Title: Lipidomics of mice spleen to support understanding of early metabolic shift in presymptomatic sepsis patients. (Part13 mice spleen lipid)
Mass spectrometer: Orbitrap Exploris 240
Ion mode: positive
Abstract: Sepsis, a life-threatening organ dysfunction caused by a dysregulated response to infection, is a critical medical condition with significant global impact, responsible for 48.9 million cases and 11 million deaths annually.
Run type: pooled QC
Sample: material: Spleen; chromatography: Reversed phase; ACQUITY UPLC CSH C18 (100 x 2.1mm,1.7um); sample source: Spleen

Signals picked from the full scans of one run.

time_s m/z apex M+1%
325 239.095 5.4e5 -
325 878.162 5.2e5 -
325 712.291 7.2e6 56
325 968.260 5.6e6 87
325 445.120 4.9e6 42
325 940.229 3.9e6 95
325 672.179 3.5e6 31
325 804.265 3.4e6 74
325 577.126 3.3e6 58
325 299.062 2.6e6 25
325 684.454 1.6e6 62
325 268.978 1.3e6 -
325 610.183 1.3e6 -
325 676.197 1.3e6 51
325 285.009 1.3e6 -
325 918.154 1.2e6 70
325 415.037 8.7e5 -
325 721.254 8.2e5 -
325 373.081 7.5e5 -
325 820.281 7.1e5 -
325 611.364 6.1e5 -
325 696.256 5.8e5 -
326 371.101 5.9e6 35
326 691.172 3.7e6 52
326 954.240 1.9e6 78
326 671.145 1.5e6 -
326 933.126 1.4e6 74
326 675.200 1.2e6 -
326 711.268 1.0e6 -
326 798.162 9.4e5 -
326 281.052 7.1e5 -
326 917.148 7.1e5 -
326 308.026 7.0e5 -
326 695.169 6.6e5 -
326 705.525 5.2e5 -
327 832.295 3.1e6 69
327 1000.267 1.7e6 94
327 697.254 1.7e6 -
327 519.138 9.1e5 -
327 359.028 8.9e5 -
327 225.043 5.0e5 -
327 744.260 2.0e6 75
327 819.282 1.2e6 -
327 731.245 9.4e5 -
328 597.224 5.8e5 -
329 747.261 5.7e5 -
329 837.621 6.4e5 58
331 834.527 7.7e5 60
331 972.164 3.2e6 79
331 1029.227 1.3e6 74
331 1028.226 1.3e6 -
331 797.162 1.1e6 -
331 1000.195 8.7e5 85
331 859.533 7.8e5 62
332 754.538 3.1e6 49
332 876.560 2.8e6 54
332 612.165 5.4e5 -
333 804.227 7.3e6 78
333 767.135 7.2e6 69
333 783.110 7.2e6 59
333 741.195 4.1e6 -
333 742.196 3.2e6 72
333 727.143 1.6e6 49
333 788.197 1.1e6 75
333 835.295 9.5e5 -
333 745.154 5.3e6 75
333 781.187 7.7e5 69
333 896.167 6.2e5 -
334 517.903 2.2e6 71
334 897.167 7.4e5 71
338 788.269 5.0e6 74
338 926.251 3.3e6 93
338 759.205 8.3e5 -
338 760.206 7.4e5 75
339 672.165 1.4e6 56
340 933.127 3.2e6 85
340 877.160 2.9e6 80
340 917.150 2.6e6 82
340 954.243 4.9e6 86
340 973.257 1.1e6 41
340 939.212 7.5e5 -
340 938.213 5.2e5 -
341 1000.267 1.2e6 93
341 640.232 7.7e5 61
341 885.549 6.3e5 53
342 902.575 2.8e6 52
342 754.563 1.8e6 49
342 698.499 1.4e6 51
342 852.554 5.8e5 -
343 784.513 2.6e6 49
343 388.394 1.2e6 -
343 762.507 7.1e5 47
344 714.214 7.4e6 65
344 687.105 2.6e6 70
344 822.147 1.6e6 76
344 812.524 1.2e6 48
344 203.086 1.1e6 -
344 819.242 7.1e5 -
344 818.241 7.0e5 -
344 268.978 5.9e5 -
345 730.538 6.4e6 44
345 202.078 5.1e6 14
345 865.232 4.2e6 77
345 670.157 1.6e6 -
345 820.282 9.3e5 50
345 300.062 6.0e5 -
345 986.217 5.6e5 99
345 989.215 5.4e5 -
346 864.231 4.7e6 -
346 728.231 1.7e6 62
346 299.062 1.5e6 -
346 842.152 9.6e5 74
346 841.154 9.2e5 -
346 801.162 3.9e6 78
346 669.156 2.2e6 -
346 857.130 2.0e6 81
346 878.252 1.5e6 83
346 671.157 1.5e6 -
346 707.113 9.4e5 53
348 910.219 1.7e6 86
348 700.197 7.3e5 -
349 954.244 5.5e6 96
349 877.160 2.3e6 85
350 917.150 2.7e6 -
350 933.127 3.6e6 93
350 919.149 2.8e6 58
350 788.269 2.8e6 79
350 918.147 2.6e6 -
350 850.252 9.7e5 85
351 689.560 1.7e6 43
351 938.210 1.2e6 93
351 974.257 7.8e5 -
351 631.172 5.9e5 47
351 359.029 5.1e5 -
352 445.120 5.6e6 42
352 647.144 2.1e6 57
352 668.263 1.9e6 55
352 429.089 8.0e5 32
353 804.265 3.3e6 71
353 355.070 3.0e6 38
353 832.294 2.6e6 73
353 856.586 1.2e6 57
353 640.233 1.1e6 -
353 797.164 8.0e5 75
353 641.232 7.9e5 55
353 627.161 7.6e5 -
353 225.043 6.8e5 -
353 652.231 6.7e5 -
353 520.140 6.1e5 -
353 653.230 5.8e5 -
353 741.195 1.9e6 68
353 878.574 6.0e5 -
354 810.528 1.1e6 49
354 781.187 7.5e5 -
356 926.252 1.4e6 -
356 760.512 1.0e6 42
356 517.902 5.7e5 71
357 929.250 7.2e5 49
357 745.154 2.8e6 77
358 818.242 3.8e6 72
358 804.226 3.6e6 72
358 767.135 1.9e6 67
358 788.196 6.8e5 80
359 783.110 4.0e6 71
359 674.239 6.5e5 34
360 577.126 1.9e6 55
360 698.274 1.8e6 60
361 1001.196 9.2e5 86
361 897.166 5.3e5 81
361 972.164 2.8e6 92
361 1000.195 8.8e5 -
362 1029.228 1.3e6 89
362 1028.226 1.3e6 -
362 1000.268 1.0e6 87
362 896.166 5.1e5 -
363 730.245 1.5e6 60
363 744.260 2.2e6 70
364 788.522 3.5e6 55
364 723.143 3.3e6 65
364 689.183 2.7e6 36
364 563.074 1.5e6 -
365 828.552 1.1e6 -
365 224.128 1.1e6 -
365 867.264 1.1e6 -
367 864.266 4.0e6 -
368 835.232 4.4e6 65
368 360.029 3.4e6 -
368 283.030 2.0e6 -
368 361.025 1.8e6 -
368 852.110 7.2e6 49
368 891.277 7.2e6 -
368 225.043 6.9e6 -
368 308.026 5.7e6 -
368 446.121 4.8e6 -
368 820.209 4.4e6 -
368 212.816 3.8e6 -
368 213.066 3.4e6 -
368 269.978 3.3e6 -
368 503.107 3.3e6 -
368 430.089 2.9e6 -
